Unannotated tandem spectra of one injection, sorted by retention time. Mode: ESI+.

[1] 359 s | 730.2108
146.9771;5
184.0730;100
185.0720;10
544.5170;5
668.4925;18
668.5217;5
705.5814;21
727.5684;37
727.5945;7

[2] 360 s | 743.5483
184.0733;44
549.4808;5
571.4677;8
601.5192;6
602.5032;18
684.4655;12
695.4583;21
732.5539;100
733.5388;5
743.5468;89

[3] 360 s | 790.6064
184.0733;17
605.5402;17
649.5203;6
732.5532;100

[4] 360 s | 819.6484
184.0737;15
732.5538;100
801.5595;5

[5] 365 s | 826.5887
133.0863;2
309.2794;39
627.5309;6
739.4567;4
818.0770;16
826.5880;100

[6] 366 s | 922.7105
227.2018;9
309.2795;9
577.4645;2
587.4892;2
780.5507;3
782.5786;6
851.7013;2
869.6866;2
869.7256;2
922.7143;100

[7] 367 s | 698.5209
119.0852;20
311.2572;9
337.2747;19
362.2533;7
388.2586;5
547.3983;5
557.4971;5
681.4725;100

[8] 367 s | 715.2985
184.0729;26
573.4949;66
574.4916;100
712.5018;18

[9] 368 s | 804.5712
309.2800;14
599.5056;1
621.4869;10
717.5922;1
745.4783;10
796.0653;6
804.5602;100

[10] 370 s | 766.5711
184.0734;13
623.4952;3
624.5053;4
625.5151;45
758.5721;7
766.5684;100

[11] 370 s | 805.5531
309.2776;19
310.2816;6
311.2896;4
622.4742;8
622.4960;7
746.4807;11
796.5511;4
796.5712;4
797.0814;3
805.5615;100

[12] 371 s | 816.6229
184.0734;13
758.5700;100
816.6222;20

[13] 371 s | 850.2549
281.0526;12
341.0173;13
355.0701;44
371.1016;32
429.0868;18
445.1259;21
503.1109;8
815.1984;8
815.2233;9
850.2549;100

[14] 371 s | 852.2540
355.0586;7
355.0754;13
356.0632;13
357.0630;16
371.1005;11
372.0978;9
429.0963;9
431.0787;6
817.1933;13
852.2489;100

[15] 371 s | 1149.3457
758.5746;100
759.5544;57
759.5993;23
760.5613;21
780.5488;73
781.5306;26
781.5590;42
782.5660;18
1149.3318;44
1149.3589;30

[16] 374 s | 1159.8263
758.5802;8
780.5212;13
780.5556;3
780.5722;8
784.5699;5
784.5956;3
1127.7588;6
1159.8115;100

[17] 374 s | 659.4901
133.0887;10
283.2677;26
309.2773;100
587.4194;4
641.9752;36
642.4563;4
650.9905;47

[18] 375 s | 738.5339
164.0087;1
279.2709;1
309.2804;16
533.4996;1
575.5068;2
597.4858;4
679.4699;11
695.4591;4
730.0278;5
738.5325;100

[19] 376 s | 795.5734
184.0734;15
601.5200;4
623.4997;13
747.4975;14
784.5891;100
785.5995;5

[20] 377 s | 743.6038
184.0741;36
315.2786;6
575.4968;5
600.5109;20
601.5067;13
602.5168;96
743.5948;100

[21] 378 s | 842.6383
184.0732;12
784.5869;100
842.6356;26

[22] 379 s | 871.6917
184.0742;10
309.2805;13
311.2963;12
784.5884;100
863.1050;10

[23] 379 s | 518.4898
262.2541;100
280.2630;20
500.4820;21

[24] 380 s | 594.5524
59.0628;17
81.0737;1
271.1855;1
487.0566;2
518.4926;5
559.4846;2
577.4519;11
594.5567;100

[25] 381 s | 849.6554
309.2815;95
311.2933;100
550.3946;26
772.5118;49
789.4703;51
789.5181;39
791.5916;35
796.5989;35
800.5291;37
841.0928;27

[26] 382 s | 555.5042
257.2115;25
258.2146;21
283.2273;6
284.2315;6
311.2564;4
312.2632;6
337.2750;20
338.2773;34
520.4447;100
538.4550;6

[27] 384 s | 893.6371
309.2823;18
311.3030;11
616.5206;9
833.5425;5
834.5831;5
835.5912;37
840.6592;41
858.7059;12
885.1187;5
893.6487;100

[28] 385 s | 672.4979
111.0450;2
265.2589;2
283.2624;17
309.2817;57
331.1761;4
547.0323;7
663.9780;33
672.5016;100

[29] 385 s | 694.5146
309.2805;55
327.2082;5
407.2540;4
579.5404;100
659.5276;5
685.9921;10
694.5106;83

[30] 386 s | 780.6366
184.0718;28
261.2172;27
467.3734;54
489.3524;60
489.3748;23
573.4836;43
721.4600;29
727.5787;100
745.6038;86
763.5996;34

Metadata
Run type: pooled QC
Method: positive ion mode
Project: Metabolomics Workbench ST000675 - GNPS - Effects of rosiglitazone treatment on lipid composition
